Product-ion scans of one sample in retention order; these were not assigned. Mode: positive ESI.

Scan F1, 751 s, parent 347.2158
strong (>30%): 109.065 111.049 129.028 153.053 181.120 195.097 205.165 215.127 229.103 235.125 238.119 238.891 243.049 273.165 289.173 291.159 345.167 345.199

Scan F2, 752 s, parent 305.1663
strong (>30%): 119.009 123.885 126.972 132.084 150.114 170.103 249.108 303.138 303.176
medium (5-30%): 154.867 210.129 235.127

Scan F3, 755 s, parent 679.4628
strong (>30%): 607.389 679.460
medium (5-30%): 158.959 181.079 226.955 249.124 343.217 382.172 443.255 447.304 529.356 626.577 663.453 664.445 676.430 677.419 677.460 677.506

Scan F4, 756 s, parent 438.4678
strong (>30%): 186.183 438.466
medium (5-30%): 127.002 169.088 184.838 193.082 201.176 207.148 209.081 225.077 253.112 298.314 300.134 301.173 309.157 353.192 405.233 436.269

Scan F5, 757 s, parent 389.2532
strong (>30%): 389.249
medium (5-30%): 193.077 305.137 331.218 387.177 387.238
weak (<5%): 125.090 140.051 184.961 191.069 242.871 248.107 291.178 295.145 301.138 313.184 333.192 335.256

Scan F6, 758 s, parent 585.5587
strong (>30%): 585.554
medium (5-30%): 124.091 158.963 173.052 226.952 242.929 258.285 307.276 327.254 455.268 518.353 525.375 582.353 583.306 583.385 583.461 583.537 583.888

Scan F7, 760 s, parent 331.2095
strong (>30%): 331.207
medium (5-30%): 109.100 121.090 132.107 137.053 192.144 197.081 205.084 209.247 243.021 255.164 264.989 268.258 271.157 275.124 275.171 287.192 329.199

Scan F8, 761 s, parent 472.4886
strong (>30%): 472.488
medium (5-30%): 116.051 122.099 135.003 139.066 157.102 172.112 193.202 198.999 203.033 209.114 213.140 317.205 347.161 415.288 429.278 451.332 466.253

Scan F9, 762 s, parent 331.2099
strong (>30%): 331.208
medium (5-30%): 95.083 139.066 151.123 179.076 179.961 203.099 232.203 255.128 257.122 261.121 272.200 274.180 313.331 315.151 316.078 319.324 329.195

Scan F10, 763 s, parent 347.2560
strong (>30%): 140.082 191.064 192.110 199.128 209.079 212.104 239.040 239.967 255.116 257.135 272.134 277.184 279.150 287.181 321.122 345.116 345.191 347.256

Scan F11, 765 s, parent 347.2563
strong (>30%): 95.092 123.055 123.853 125.023 140.166 146.061 165.050 193.079 195.858 203.099 205.118 213.104 236.103 274.166 291.157 345.197 345.241 347.253

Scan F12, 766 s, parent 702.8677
strong (>30%): 226.949
medium (5-30%): 279.089 280.191 293.073 294.937 307.200 362.924 365.201 430.910 699.411 699.517 699.606 699.613 700.418 700.489 700.544 700.627 701.338

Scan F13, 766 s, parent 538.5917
strong (>30%): 123.040 254.280 256.259 257.264 282.313 284.294 495.266 536.607 538.591
medium (5-30%): 233.180 251.130 295.174 303.155 417.198 496.273 535.342 536.277 536.322

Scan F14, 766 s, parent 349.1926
strong (>30%): 115.071 171.044 183.069 185.121 203.093 206.043 235.138 261.194 267.156 289.177 294.137 304.147 332.147 333.160 347.176 347.212 347.252
medium (5-30%): 329.161

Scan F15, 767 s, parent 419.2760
strong (>30%): 417.282 419.274
medium (5-30%): 123.040 142.062 249.176 261.157 263.159 267.120 293.139 351.139 353.154 357.248 359.205 405.189 417.207 417.251 417.271 417.332

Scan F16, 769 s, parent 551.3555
strong (>30%): 250.263 254.281 282.314 508.542 548.344 548.357 548.374 548.387 548.517 549.359 549.412 549.442 551.349
medium (5-30%): 214.257 237.026 305.180 485.579 549.631

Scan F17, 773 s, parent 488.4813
strong (>30%): 158.964 191.062 321.199 351.184 415.243 418.266 429.293 457.280 486.366 486.402 486.497 488.479
medium (5-30%): 124.125 189.979 239.100 301.212 353.203 403.125

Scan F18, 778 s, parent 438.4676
strong (>30%): 186.186 438.468
medium (5-30%): 168.175 187.185 200.198 214.215 228.233 256.265
weak (<5%): 95.087 146.015 165.164 195.097 235.137 284.310 309.161 309.280 309.347 393.193

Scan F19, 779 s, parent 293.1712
strong (>30%): 107.086 139.081 146.981 150.091 158.964 179.063 180.112 181.088 235.140 276.167
medium (5-30%): 90.978 197.123

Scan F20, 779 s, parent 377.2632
strong (>30%): 194.078 263.166 319.213 375.246
medium (5-30%): 158.969 175.035 179.149 193.083 214.156 231.071 251.086 261.142 289.105 295.157 317.128 319.205 375.163 375.340

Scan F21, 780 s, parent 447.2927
strong (>30%): 445.275 447.292
medium (5-30%): 223.104 225.109 235.124 282.324 320.210 341.204 361.262 385.236 389.260 389.299 411.769 444.353 445.308 445.322 445.362 445.452

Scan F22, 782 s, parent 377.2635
strong (>30%): 96.056 121.063 149.052 151.076 153.056 165.081 195.067 250.116 251.188 263.129 287.190 289.264 303.234 313.213 317.196 319.177 361.197 375.224

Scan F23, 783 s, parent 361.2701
strong (>30%): 158.961
medium (5-30%): 90.980 109.099 121.064 132.993 137.075 139.864 154.126 167.063 223.129 237.207 261.141 273.101 273.134 287.141 301.184 345.142 359.246

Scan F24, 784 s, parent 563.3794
strong (>30%): 158.961 226.949
medium (5-30%): 149.052 256.263 282.311 288.138 293.170 330.891 387.309 526.383 560.330 560.418 561.329 561.347 561.354 561.387 561.438 561.543

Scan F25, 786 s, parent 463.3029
strong (>30%): 251.123 461.277 463.305
medium (5-30%): 194.094 194.124 249.181 255.138 272.151 279.157 332.188 347.254 375.308 395.163 399.360 433.242 445.289 447.265 461.350

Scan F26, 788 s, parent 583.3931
strong (>30%): 137.058 157.110 211.123 226.955 239.781 241.006 242.921 253.108 270.991 297.308 411.283 437.293 509.544 515.440 580.850 581.272 581.350 583.388

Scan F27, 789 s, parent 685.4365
strong (>30%): 685.432
medium (5-30%): 158.960 174.940 226.950 230.937 343.780 362.927 377.257 410.853 425.259 463.207 522.600 618.972 681.642 683.297 683.430 683.548 683.623

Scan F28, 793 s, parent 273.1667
strong (>30%): 99.880 110.108 121.098 138.101 159.114 174.903 178.983 184.115 230.239 273.170
medium (5-30%): 124.073 134.998 202.108

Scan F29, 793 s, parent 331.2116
strong (>30%): 331.208
medium (5-30%): 109.127 122.066 148.116 202.878 218.870 236.141 237.226 240.267 259.112 261.147 263.158 268.287 271.118 271.141 276.890

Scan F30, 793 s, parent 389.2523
strong (>30%): 389.249
medium (5-30%): 140.075 162.938 179.113 189.113 208.933 220.933 238.936 254.916 262.022 279.123 279.193 303.066 315.145 319.178 321.140 387.195 387.232

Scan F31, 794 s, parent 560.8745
strong (>30%): 157.097 180.105 210.082 220.935 232.922 288.922 304.158 356.899 365.277 389.230 411.002 433.250 443.346 483.707 508.868 527.305 558.475 559.162

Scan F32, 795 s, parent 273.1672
strong (>30%): 158.925
medium (5-30%): 121.072 125.909 131.098 140.913 153.089 156.888 157.964 171.889 175.034 175.108 185.119 185.918 188.948 198.130 200.907 212.107 232.922

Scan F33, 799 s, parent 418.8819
strong (>30%): 179.991 207.090 214.919 221.117 232.929 247.008 250.191 251.098 274.152 276.222 281.934 286.114 295.200 296.861 311.843 375.844 385.115 417.233

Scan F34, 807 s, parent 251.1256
strong (>30%): 132.085 143.066 149.904 150.910 158.931 159.064 160.913 167.919 167.938 172.906 174.972 177.923 180.943 181.055 185.927 207.047 207.959 216.932

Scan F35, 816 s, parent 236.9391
strong (>30%): 98.977 113.943 113.964 136.923 156.196 160.031 168.966 171.016 174.982 175.130 177.108 178.991 180.010 190.136 193.939 194.949 201.916 213.923

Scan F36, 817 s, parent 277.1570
strong (>30%): 105.936 114.984 144.082 162.938 166.931 176.925 183.908 194.909 198.932 199.933 212.896 216.945 221.861 222.953 234.895 234.951 247.093 252.966

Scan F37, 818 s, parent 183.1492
strong (>30%): 98.958 101.948 103.062 105.070 111.979 116.973 138.959 140.956 162.931 169.075
medium (5-30%): 97.968 101.931 120.952 126.966 148.963 154.054 169.912 173.889

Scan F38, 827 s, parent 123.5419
strong (>30%): 51.979 107.074
weak (<5%): 121.081

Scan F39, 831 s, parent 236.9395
strong (>30%): 117.961 125.060 134.950 138.966 150.906 165.902 174.991 180.919 183.908 184.173 184.965 185.924 187.935 189.072 198.899 198.930 213.903 216.944

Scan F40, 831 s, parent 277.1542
strong (>30%): 113.964 153.891 166.899 170.923 171.029 182.934 183.894 183.911 192.882 194.913 198.929 200.928 200.950 201.066 205.907 216.942 234.951 264.898

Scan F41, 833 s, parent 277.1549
strong (>30%): 98.977 113.964 155.925 165.902 167.913 168.920 182.927 183.913 184.889 184.908 198.930 216.942 217.026 221.926 226.857 234.953 236.944 252.921

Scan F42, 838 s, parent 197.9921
strong (>30%): 138.954 156.961 158.970 174.973
medium (5-30%): 86.942 106.991 113.936 116.075 116.934 117.935 120.959 139.954 141.952 142.909 157.904 163.969 172.953 194.996

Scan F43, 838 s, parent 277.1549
strong (>30%): 113.962 115.963 126.037 149.017 165.896 167.918 168.920 181.919 184.903 198.930 199.930 216.944 234.953 234.987 255.883 258.920
medium (5-30%): 127.975 152.922

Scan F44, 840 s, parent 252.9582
strong (>30%): 93.070 129.067 134.941 144.958 145.099 147.084 150.901 159.079 162.933 165.902 183.922 185.095 200.922 203.940 216.944 218.930 234.923 246.890

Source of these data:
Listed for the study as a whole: Acropora, Porites
Mass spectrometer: maXis
Study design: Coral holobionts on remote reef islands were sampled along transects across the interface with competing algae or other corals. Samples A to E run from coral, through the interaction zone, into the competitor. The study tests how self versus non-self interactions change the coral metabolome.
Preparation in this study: Tissue discs extracted in 70% methanol/30% water; Bruker maXis qTOF, water-acetonitrile gradient with 0.1% formic acid, 0.5 ml/min, positive mode data-dependent MS/MS.
Sample: material: coral or algae tissue disc; setting: Millennium island; method: maXis qTOF positive mode; extract: 70% methanol; transect sample: E
Data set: Southern Line Islands Coral Interactions metabolome
Repository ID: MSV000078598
